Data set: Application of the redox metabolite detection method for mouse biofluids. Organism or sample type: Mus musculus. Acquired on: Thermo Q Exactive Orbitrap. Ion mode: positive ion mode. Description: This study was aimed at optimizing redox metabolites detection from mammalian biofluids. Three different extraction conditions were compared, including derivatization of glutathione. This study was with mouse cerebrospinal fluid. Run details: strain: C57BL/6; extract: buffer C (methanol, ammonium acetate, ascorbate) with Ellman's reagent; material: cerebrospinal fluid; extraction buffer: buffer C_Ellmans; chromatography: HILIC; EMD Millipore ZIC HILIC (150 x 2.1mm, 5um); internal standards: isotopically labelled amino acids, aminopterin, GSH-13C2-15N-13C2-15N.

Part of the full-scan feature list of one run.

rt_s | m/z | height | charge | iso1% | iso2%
615 | 385.022 | 1.2e5 | - | - | -
615 | 388.181 | 1.2e5 | - | - | -
620 | 174.998 | 3.7e5 | - | - | -
620 | 469.017 | 1.3e5 | - | - | -
622 | 144.987 | 1.2e5 | - | - | -
624 | 249.045 | 2.5e5 | - | - | -
624 | 156.987 | 2.0e5 | - | - | -
624 | 451.007 | 1.8e5 | 1 | 11 | -
626 | 102.055 | 2.2e5 | - | - | -
626 | 277.139 | 2.1e5 | 1 | 14 | -
626 | 139.018 | 1.2e5 | - | - | -
631 | 165.087 | 4.6e5 | - | - | -
631 | 436.341 | 1.3e5 | 1 | 30 | -
637 | 114.091 | 4.6e5 | - | - | -
637 | 123.040 | 2.6e5 | - | - | -
639 | 418.961 | 1.8e5 | - | - | -
642 | 142.948 | 1.6e5 | - | - | -
642 | 139.018 | 1.2e5 | - | - | -
644 | 74.096 | 4.7e6 | - | - | -
650 | 233.149 | 2.5e5 | - | - | -
652 | 74.096 | 3.9e6 | - | - | -
652 | 252.992 | 6.1e5 | 1 | 9 | -
652 | 598.000 | 2.1e5 | 1 | 30 | -
655 | 181.008 | 3.6e5 | - | - | -
655 | 482.997 | 1.4e5 | 1 | 18 | -
657 | 104.107 | 1.2e6 | - | - | -
657 | 114.091 | 5.0e5 | - | - | -
657 | 274.974 | 1.6e5 | - | - | -
657 | 407.269 | 1.2e5 | - | - | -
659 | 74.096 | 3.7e6 | - | - | -
661 | 391.043 | 1.7e5 | 1 | 19 | -
661 | 418.961 | 1.7e5 | - | - | -
663 | 135.101 | 4.0e5 | - | - | -
663 | 90.091 | 1.3e5 | - | - | -
670 | 135.101 | 4.0e5 | - | - | -
670 | 139.018 | 1.1e5 | - | - | -
672 | 114.091 | 5.2e5 | - | - | -
674 | 74.096 | 4.4e6 | - | - | -
683 | 139.018 | 1.2e5 | - | - | -
685 | 128.953 | 3.2e5 | - | - | -
